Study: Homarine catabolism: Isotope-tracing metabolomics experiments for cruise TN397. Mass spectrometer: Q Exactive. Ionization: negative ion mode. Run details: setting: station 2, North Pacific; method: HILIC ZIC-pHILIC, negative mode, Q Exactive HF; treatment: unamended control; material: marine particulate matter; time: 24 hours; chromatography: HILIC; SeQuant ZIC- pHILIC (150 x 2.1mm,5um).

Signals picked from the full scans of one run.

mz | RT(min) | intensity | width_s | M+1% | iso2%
144.0559 | 15.17 | 3.1e5 | 28 | - | -
96.0557 | 15.17 | 2.8e5 | 64 | - | -
108.0557 | 15.17 | 1.7e5 | 15 | - | -
80.0242 | 15.17 | 9.1e4 | 11 | - | -
108.0445 | 15.17 | 5.4e4 | 11 | - | -
199.0736 | 15.19 | 8.4e4 | 10 | - | -
147.0556 | 15.19 | 6.6e4 | 38 | - | -
102.0550 | 15.22 | 5.9e4 | 10 | - | -
237.1245 | 15.24 | 6.2e4 | 6 | - | -
184.9757 | 15.25 | 1.6e5 | 11 | - | -
61.0360 | 15.25 | 1.1e5 | 30 | - | -
157.0114 | 15.25 | 6.2e4 | 36 | - | -
164.0653 | 15.25 | 5.3e4 | 6 | - | -
93.0447 | 15.27 | 7.9e4 | 65 | - | -
125.0347 | 15.28 | 2.7e5 | 19 | - | -
180.0773 | 15.28 | 7.6e4 | 16 | - | -
61.0057 | 15.31 | 7.2e4 | 6 | - | -
119.0479 | 15.33 | 5.7e4 | 69 | - | -
191.0193 | 15.34 | 3.0e5 | 20 | - | -
112.9982 | 15.34 | 2.0e5 | 55 | - | -
68.0243 | 15.34 | 8.8e4 | 46 | - | -
93.0197 | 15.34 | 7.3e4 | 22 | - | -
82.9599 | 15.34 | 6.2e4 | 84 | - | -
215.0741 | 15.36 | 9.7e4 | 36 | - | -
128.9670 | 15.36 | 8.4e4 | 15 | - | -
61.0025 | 15.38 | 2.4e5 | 8 | - | -
186.0781 | 15.39 | 3.1e5 | 78 | - | -
173.0463 | 15.39 | 1.8e5 | 25 | - | -
76.9902 | 15.39 | 1.4e5 | 27 | - | -
185.0828 | 15.39 | 1.3e5 | 27 | - | -
131.0435 | 15.39 | 5.6e4 | 56 | - | -
227.0583 | 15.39 | 5.4e4 | 74 | - | -
239.1057 | 15.39 | 5.2e4 | 28 | - | -
147.0669 | 15.41 | 4.4e5 | 77 | - | -
160.0510 | 15.41 | 2.7e5 | 47 | - | -
173.0827 | 15.41 | 2.2e5 | 17 | - | -
146.0352 | 15.41 | 2.1e5 | 20 | - | -
140.0457 | 15.41 | 2.1e5 | 47 | - | -
110.0431 | 15.41 | 1.9e5 | 67 | - | -
135.0555 | 15.41 | 1.8e5 | 55 | - | -
123.0190 | 15.41 | 1.6e5 | 64 | - | -
135.0303 | 15.41 | 1.5e5 | 7 | - | -
158.0465 | 15.41 | 1.3e5 | 17 | - | -
137.0460 | 15.41 | 1.3e5 | 17 | - | -
205.0730 | 15.41 | 1.0e5 | 11 | - | -
97.0033 | 15.41 | 8.9e4 | 8 | - | -
141.0297 | 15.41 | 8.4e4 | 33 | - | -
121.0591 | 15.41 | 7.5e4 | 20 | - | -
123.0303 | 15.41 | 7.4e4 | 18 | - | -
135.0192 | 15.41 | 7.1e4 | 44 | - | -
243.1001 | 15.41 | 6.9e4 | 11 | - | -
61.0367 | 15.41 | 6.6e4 | 15 | - | -
237.0896 | 15.41 | 6.2e4 | 8 | - | -
108.0445 | 15.41 | 5.7e4 | 55 | - | -
153.0662 | 15.41 | 5.5e4 | 13 | - | -
112.0506 | 15.41 | 5.4e4 | 13 | - | -
207.0885 | 15.41 | 5.2e4 | 44 | - | -
95.0240 | 15.42 | 6.0e5 | 52 | - | -
107.0241 | 15.42 | 5.1e5 | 39 | - | -
177.0777 | 15.42 | 2.8e5 | 47 | - | -
190.0730 | 15.42 | 1.8e5 | 47 | - | -
164.0460 | 15.42 | 1.6e5 | 17 | - | -
164.0824 | 15.42 | 1.1e5 | 47 | - | -
200.0939 | 15.42 | 1.0e5 | 17 | - | -
176.0825 | 15.42 | 7.9e4 | 40 | - | -
176.0460 | 15.42 | 7.3e4 | 76 | - | -
203.0571 | 15.42 | 5.7e4 | 6 | - | -
114.0551 | 15.42 | 5.0e4 | 34 | - | -
107.0370 | 15.44 | 1.2e5 | 19 | - | -
146.0545 | 15.44 | 1.0e5 | 53 | - | -
100.0029 | 15.44 | 1.0e5 | 95 | - | -
71.0127 | 15.44 | 8.6e4 | 87 | - | -
146.0464 | 15.44 | 7.0e4 | 18 | - | -
99.0553 | 15.44 | 6.1e4 | 13 | - | -
155.0455 | 15.44 | 5.8e4 | 20 | - | -
162.0303 | 15.44 | 5.4e4 | 28 | - | -
133.0134 | 15.44 | 5.0e4 | 18 | - | -
92.0131 | 15.45 | 5.3e4 | 5 | - | -
122.0238 | 15.47 | 7.1e4 | 10 | - | -
199.0735 | 15.47 | 6.4e4 | 13 | - | -
127.0141 | 15.47 | 5.1e4 | 5 | - | -
100.9982 | 15.47 | 5.0e4 | 15 | - | -
133.0399 | 15.49 | 2.2e5 | 47 | - | -
214.0807 | 15.49 | 8.5e4 | 17 | - | -
151.0700 | 15.49 | 4.8e4 | 13 | - | -
185.9492 | 15.49 | 4.7e4 | 10 | - | -
61.0020 | 15.50 | 1.2e5 | 6 | - | -
160.0703 | 15.52 | 5.3e4 | 20 | - | -
61.0089 | 15.52 | 5.0e4 | 37 | - | -
173.0086 | 15.55 | 9.4e4 | 8 | - | -
210.0594 | 15.55 | 8.8e4 | 24 | - | -
189.0406 | 15.55 | 7.3e4 | 14 | - | -
183.0672 | 15.56 | 1.2e5 | 30 | - | -
149.0542 | 15.56 | 8.3e4 | 8 | - | -
116.0245 | 15.58 | 2.9e5 | 73 | - | -
238.8789 | 15.58 | 5.9e4 | 22 | - | -
90.0087 | 15.59 | 5.4e5 | 4 | - | -
119.0241 | 15.59 | 2.2e5 | 43 | - | -
72.9920 | 15.59 | 1.3e5 | 74 | - | -
213.0892 | 15.59 | 9.7e4 | 20 | - | -
119.0354 | 15.59 | 8.8e4 | 41 | - | -
132.0388 | 15.59 | 8.3e4 | 36 | - | -
199.0622 | 15.59 | 7.0e4 | 52 | - | -
153.0298 | 15.59 | 6.7e4 | 51 | - | -
136.0144 | 15.59 | 5.6e4 | 45 | - | -
164.0571 | 15.59 | 4.8e4 | 5 | - | -
162.0779 | 15.61 | 1.3e5 | 65 | - | -
167.0568 | 15.61 | 6.1e4 | 23 | - | -
122.0544 | 15.61 | 5.2e4 | 18 | - | -
88.0393 | 15.61 | 4.9e4 | 23 | - | -
237.1246 | 15.62 | 5.8e4 | 33 | - | -
137.0711 | 15.62 | 5.7e4 | 58 | - | -
108.0323 | 15.62 | 5.2e4 | 35 | - | -
127.0140 | 15.62 | 5.0e4 | 22 | - | -
113.0234 | 15.62 | 5.0e4 | 15 | - | -
61.0270 | 15.66 | 9.4e4 | 30 | - | -
190.0619 | 15.66 | 4.8e4 | 26 | - | -
227.1050 | 15.66 | 4.7e4 | 13 | - | -
125.0541 | 15.67 | 4.8e4 | 30 | - | -
98.0237 | 15.69 | 3.7e5 | 101 | - | -
112.0394 | 15.70 | 1.2e5 | 29 | - | -
134.8937 | 15.70 | 5.5e4 | 17 | - | -
110.0370 | 15.70 | 5.2e4 | 8 | - | -
156.0407 | 15.70 | 5.2e4 | 27 | - | -
61.0362 | 15.72 | 8.1e4 | 14 | - | -
175.0243 | 15.73 | 2.2e5 | 9 | - | -
92.9589 | 15.73 | 4.8e4 | 12 | - | -
107.0241 | 15.75 | 6.0e5 | 18 | - | -
108.0193 | 15.75 | 4.2e5 | 13 | - | -
113.0346 | 15.75 | 2.3e5 | 70 | - | -
120.0193 | 15.75 | 2.1e5 | 48 | - | -
92.0324 | 15.75 | 1.7e5 | 65 | - | -
174.0780 | 15.75 | 1.1e5 | 31 | - | -
196.0626 | 15.75 | 1.0e5 | 37 | - | -
200.0575 | 15.75 | 9.0e4 | 40 | - | -
137.0541 | 15.75 | 7.7e4 | 37 | - | -
119.0435 | 15.75 | 5.6e4 | 45 | - | -
123.0667 | 15.75 | 5.1e4 | 60 | - | -
151.0618 | 15.76 | 1.1e5 | 37 | - | -
122.0714 | 15.76 | 7.1e4 | 22 | - | -
158.0547 | 15.76 | 5.0e4 | 18 | - | -
176.9320 | 15.78 | 8.9e4 | 25 | - | -
61.0275 | 15.78 | 6.8e4 | 4 | - | -
210.9081 | 15.80 | 8.9e4 | 49 | - | -
125.0711 | 15.80 | 7.5e4 | 63 | - | -
109.0034 | 15.80 | 5.0e4 | 22 | - | -
127.0504 | 15.81 | 1.6e5 | 47 | - | -
241.0845 | 15.81 | 6.0e4 | 44 | - | -
154.0615 | 15.83 | 8.2e4 | 13 | - | -
199.0736 | 15.83 | 6.5e4 | 27 | - | -
237.8712 | 15.83 | 5.8e4 | 25 | - | -
201.0890 | 15.83 | 4.7e4 | 16 | - | -
84.0444 | 15.84 | 7.6e4 | 70 | - | -
237.0895 | 15.84 | 7.3e4 | 12 | - | -
170.0467 | 15.84 | 6.1e4 | 22 | - | -
218.1047 | 15.84 | 4.7e4 | 9 | - | -
98.0349 | 15.86 | 1.9e5 | 40 | - | -
108.0387 | 15.86 | 1.3e5 | 52 | - | -
191.0571 | 15.86 | 1.1e5 | 60 | - | -
158.0353 | 15.86 | 8.2e4 | 38 | - | -
230.1048 | 15.86 | 7.1e4 | 58 | - | -
180.0410 | 15.86 | 5.6e4 | 13 | - | -
61.0101 | 15.86 | 5.3e4 | 11 | - | -
112.0030 | 15.86 | 5.0e4 | 53 | - | -
168.0772 | 15.86 | 4.7e4 | 30 | - | -
130.0402 | 15.88 | 6.0e5 | 20 | - | -
150.0666 | 15.88 | 5.4e5 | 71 | - | -
97.0397 | 15.88 | 4.9e5 | 94 | - | -
65.9974 | 15.88 | 4.1e5 | 79 | - | -
61.0174 | 15.88 | 4.1e5 | 15 | - | -
121.0398 | 15.88 | 4.1e5 | 62 | 7 | -
125.0347 | 15.88 | 2.9e5 | 48 | - | -
137.0348 | 15.88 | 2.3e5 | 47 | - | -
161.0462 | 15.88 | 2.3e5 | 47 | - | -
79.0290 | 15.88 | 1.3e5 | 22 | - | -
84.0273 | 15.88 | 1.2e5 | 31 | - | -
142.0403 | 15.88 | 1.1e5 | 55 | - | -
191.0935 | 15.88 | 1.1e5 | 19 | - | -
85.0396 | 15.88 | 8.4e4 | 24 | - | -
132.0195 | 15.88 | 7.6e4 | 33 | - | -
80.0243 | 15.88 | 7.1e4 | 11 | - | -
172.0511 | 15.88 | 6.4e4 | 37 | - | -
126.0187 | 15.88 | 5.7e4 | 41 | - | -
83.0321 | 15.88 | 5.4e4 | 16 | - | -
148.0702 | 15.88 | 5.1e4 | 12 | - | -
86.0236 | 15.89 | 5.5e5 | 44 | - | -
111.0554 | 15.89 | 5.2e5 | 34 | - | -
94.0036 | 15.89 | 1.8e5 | 30 | - | -
96.0080 | 15.89 | 1.6e5 | 49 | - | -
216.0890 | 15.89 | 1.4e5 | 71 | - | -
178.0617 | 15.89 | 1.2e5 | 13 | - | -
117.0448 | 15.89 | 1.1e5 | 48 | - | -
226.0735 | 15.89 | 6.1e4 | 33 | - | -
168.0409 | 15.89 | 5.7e4 | 42 | - | -
100.0393 | 15.91 | 1.6e5 | 99 | - | -
92.0131 | 15.91 | 6.0e4 | 46 | - | -
218.0682 | 15.91 | 4.9e4 | 28 | - | -
69.0163 | 15.92 | 6.3e4 | 6 | - | -
167.0569 | 15.92 | 4.7e4 | 51 | - | -
152.0458 | 15.94 | 2.1e5 | 68 | - | -
